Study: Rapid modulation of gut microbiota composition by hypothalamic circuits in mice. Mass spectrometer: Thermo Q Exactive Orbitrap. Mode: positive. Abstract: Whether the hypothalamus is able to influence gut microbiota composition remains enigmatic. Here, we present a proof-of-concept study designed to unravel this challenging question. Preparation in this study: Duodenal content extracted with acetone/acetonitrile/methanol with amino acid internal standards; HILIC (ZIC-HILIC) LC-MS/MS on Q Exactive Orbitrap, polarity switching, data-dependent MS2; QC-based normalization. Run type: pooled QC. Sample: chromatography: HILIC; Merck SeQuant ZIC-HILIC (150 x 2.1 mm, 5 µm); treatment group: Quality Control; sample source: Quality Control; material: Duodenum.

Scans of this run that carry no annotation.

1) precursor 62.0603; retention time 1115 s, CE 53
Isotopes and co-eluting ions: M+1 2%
[51.469,11] [62.060,100]

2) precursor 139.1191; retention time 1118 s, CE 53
[81.045,18] [92.003,53] [92.110,100] [108.072,15] [117.058,19] [121.040,19]

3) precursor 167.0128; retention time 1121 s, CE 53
[51.942,21] [100.936,31] [104.058,96] [121.085,100]

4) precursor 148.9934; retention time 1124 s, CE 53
[50.860,89] [87.955,94] [97.664,100]

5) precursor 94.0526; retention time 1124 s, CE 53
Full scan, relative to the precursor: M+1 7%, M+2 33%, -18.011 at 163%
[52.019,100] [71.569,71]

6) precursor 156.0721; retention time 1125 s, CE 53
[58.065,60] [60.057,74] [63.018,52] [70.065,42] [93.045,28] [109.064,60] [110.071,61] [114.066,72]
[115.070,100] [138.048,46]

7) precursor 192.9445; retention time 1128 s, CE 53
[52.839,94] [54.291,81] [63.377,80] [67.113,83] [142.753,94] [180.374,100]

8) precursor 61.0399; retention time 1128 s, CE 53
[51.424,19] [53.007,24] [54.842,20] [61.040,100]

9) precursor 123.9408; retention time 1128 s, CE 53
[59.068,21] [60.060,18] [77.091,100] [92.004,23] [97.858,20]

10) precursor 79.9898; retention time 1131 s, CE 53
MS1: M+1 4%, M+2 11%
[55.822,91] [60.203,88] [61.846,100] [62.871,97] [76.462,92]

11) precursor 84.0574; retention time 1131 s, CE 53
[52.020,36] [56.050,100]

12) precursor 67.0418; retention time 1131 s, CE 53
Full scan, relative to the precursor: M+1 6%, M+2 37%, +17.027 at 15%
[50.052,100] [60.631,96]

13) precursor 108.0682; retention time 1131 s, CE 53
[63.000,100] [85.941,35]

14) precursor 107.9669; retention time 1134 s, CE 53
[63.000,100] [105.955,90]

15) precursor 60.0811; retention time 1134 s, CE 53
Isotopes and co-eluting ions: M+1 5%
[50.958,1] [60.081,100]

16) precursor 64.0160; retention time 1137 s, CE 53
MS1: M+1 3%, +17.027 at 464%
[50.768,53] [64.018,100]

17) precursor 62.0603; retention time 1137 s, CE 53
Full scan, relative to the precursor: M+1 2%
[51.429,11] [62.060,100]

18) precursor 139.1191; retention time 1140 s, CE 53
[75.070,12] [81.045,13] [92.003,18] [92.110,100] [105.063,12] [121.039,14] [139.122,16]

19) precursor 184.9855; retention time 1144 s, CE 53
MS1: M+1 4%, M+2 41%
[54.350,69] [74.841,72] [77.513,66] [81.351,90] [83.985,100] [84.734,65] [85.758,82] [87.464,89]
[97.860,79] [157.078,94]

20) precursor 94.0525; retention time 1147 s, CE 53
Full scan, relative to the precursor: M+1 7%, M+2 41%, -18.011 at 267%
[60.946,60] [72.769,67] [84.847,69] [86.525,67] [92.002,100]

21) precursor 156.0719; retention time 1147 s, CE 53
[58.066,78] [60.057,100] [63.018,73] [67.038,27] [70.065,51] [72.081,37] [85.076,33] [109.063,69]
[110.072,49] [114.066,62] [115.070,97]

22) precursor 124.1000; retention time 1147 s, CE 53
[51.020,15] [52.955,19] [59.068,33] [62.083,17] [69.913,18] [77.091,100] [81.053,21]

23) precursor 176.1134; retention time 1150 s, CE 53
[77.155,17] [77.524,14] [83.677,17] [111.081,38] [129.105,100]

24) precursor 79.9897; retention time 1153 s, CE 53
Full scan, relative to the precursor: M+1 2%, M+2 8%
[56.388,66] [59.443,75] [63.850,80] [67.384,100]

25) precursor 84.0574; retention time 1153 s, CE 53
[56.050,100] [70.882,43]

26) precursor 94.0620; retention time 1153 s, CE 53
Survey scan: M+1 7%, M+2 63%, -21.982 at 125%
[51.875,51] [52.019,100] [57.796,59] [58.358,68] [65.749,66] [86.690,74] [94.066,78]

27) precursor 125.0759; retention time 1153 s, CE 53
[60.057,66] [78.067,100] [84.045,32] [96.069,20] [99.862,18]

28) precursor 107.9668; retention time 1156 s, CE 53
[50.022,23] [63.000,100] [72.081,28] [92.003,31]

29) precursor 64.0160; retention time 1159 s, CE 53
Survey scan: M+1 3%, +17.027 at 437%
[50.652,28] [52.468,28] [53.998,24] [54.353,24] [54.417,27] [55.018,29] [55.124,28] [56.061,29]
[56.601,26] [57.954,23] [58.793,23] [59.053,26] [59.635,22] [59.740,24] [59.862,25] [60.632,26]
[60.988,22] [62.243,22] [64.018,100]

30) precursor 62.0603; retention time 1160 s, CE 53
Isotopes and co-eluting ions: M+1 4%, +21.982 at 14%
[57.076,11] [62.060,100]

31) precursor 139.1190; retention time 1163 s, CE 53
[66.961,13] [92.003,19] [92.111,100] [121.040,13]

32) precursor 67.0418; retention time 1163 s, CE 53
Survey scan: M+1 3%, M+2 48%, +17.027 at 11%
[54.187,81] [59.192,82] [61.093,100] [61.280,85]

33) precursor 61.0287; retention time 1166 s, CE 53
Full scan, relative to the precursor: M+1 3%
[51.055,16] [61.029,100]

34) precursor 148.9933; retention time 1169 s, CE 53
[61.323,86] [63.365,84] [64.068,89] [82.559,90] [127.700,98] [136.775,94] [137.856,100]

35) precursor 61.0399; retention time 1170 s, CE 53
[50.942,12] [52.924,14] [58.593,12] [61.040,100]

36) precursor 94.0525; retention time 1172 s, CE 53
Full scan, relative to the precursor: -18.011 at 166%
[52.348,55] [56.564,53] [57.367,49] [61.835,51] [62.318,56] [72.525,65] [92.003,100]

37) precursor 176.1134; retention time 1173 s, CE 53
[50.696,11] [65.838,13] [89.295,15] [92.002,19] [93.450,12] [97.795,12] [111.081,24] [129.105,100]

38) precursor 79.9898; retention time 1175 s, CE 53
[52.549,100] [65.297,85]

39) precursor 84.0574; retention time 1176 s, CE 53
[56.050,100] [78.964,33]

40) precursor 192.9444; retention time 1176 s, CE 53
[53.526,91] [61.684,88] [160.074,98] [170.777,100]

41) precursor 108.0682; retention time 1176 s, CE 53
[52.027,37] [56.066,41] [63.000,100] [63.053,35] [63.921,36] [72.902,41] [92.001,53]

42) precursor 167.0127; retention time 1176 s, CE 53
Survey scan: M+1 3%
[57.963,22] [80.050,23] [92.002,33] [104.058,69] [121.084,100]

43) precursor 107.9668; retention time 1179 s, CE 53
[61.605,33] [63.000,100] [72.252,35] [77.864,35]

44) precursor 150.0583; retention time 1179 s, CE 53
[56.050,98] [61.011,100] [67.973,13] [104.053,47] [133.032,33]

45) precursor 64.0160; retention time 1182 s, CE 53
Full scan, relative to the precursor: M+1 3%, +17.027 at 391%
[64.018,100] [64.193,70]

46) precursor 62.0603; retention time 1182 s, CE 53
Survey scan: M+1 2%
[51.475,10] [51.847,9] [53.466,10] [62.060,100]

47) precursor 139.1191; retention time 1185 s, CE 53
[62.529,17] [68.183,16] [87.230,13] [92.003,24] [92.110,100] [134.217,15]

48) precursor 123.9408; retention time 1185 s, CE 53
[53.058,16] [59.068,22] [74.938,19] [77.091,100]

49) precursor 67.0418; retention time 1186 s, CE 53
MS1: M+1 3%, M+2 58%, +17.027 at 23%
[60.855,100]

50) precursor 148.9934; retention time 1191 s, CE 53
[52.271,81] [53.937,79] [58.318,96] [87.387,100]

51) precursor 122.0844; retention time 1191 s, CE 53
[75.076,100] [79.054,9] [95.049,5] [105.070,51] [122.084,16]

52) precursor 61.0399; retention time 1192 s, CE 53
[61.029,52] [61.040,100] [61.085,70] [61.216,12]

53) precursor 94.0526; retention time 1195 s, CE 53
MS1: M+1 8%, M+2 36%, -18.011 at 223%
[50.991,67] [52.019,100] [65.098,59]

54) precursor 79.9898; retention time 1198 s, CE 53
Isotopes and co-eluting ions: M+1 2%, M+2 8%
[53.870,86] [54.728,100]

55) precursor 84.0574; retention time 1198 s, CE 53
[56.043,32] [56.050,100]

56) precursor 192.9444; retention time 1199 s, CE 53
[62.888,83] [69.231,66] [75.347,83] [92.004,97] [104.736,100] [122.162,77] [174.291,78] [189.320,82]

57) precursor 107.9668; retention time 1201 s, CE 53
[50.484,36] [59.901,30] [63.000,100] [65.255,30] [67.345,30] [67.434,28] [70.515,27] [71.243,27]

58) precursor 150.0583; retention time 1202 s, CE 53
[53.069,11] [56.050,80] [61.011,100] [104.053,56] [106.049,12] [133.032,22]

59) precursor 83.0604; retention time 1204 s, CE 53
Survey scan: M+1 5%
[72.508,26] [83.061,100]

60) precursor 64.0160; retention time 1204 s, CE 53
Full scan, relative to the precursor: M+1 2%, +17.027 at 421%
[53.661,67] [64.018,100]

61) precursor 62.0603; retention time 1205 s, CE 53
[53.943,15] [58.304,16] [62.060,100]

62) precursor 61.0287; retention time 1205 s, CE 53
[53.247,19] [61.029,100]

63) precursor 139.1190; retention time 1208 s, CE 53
[92.004,41] [92.110,100] [121.039,29]
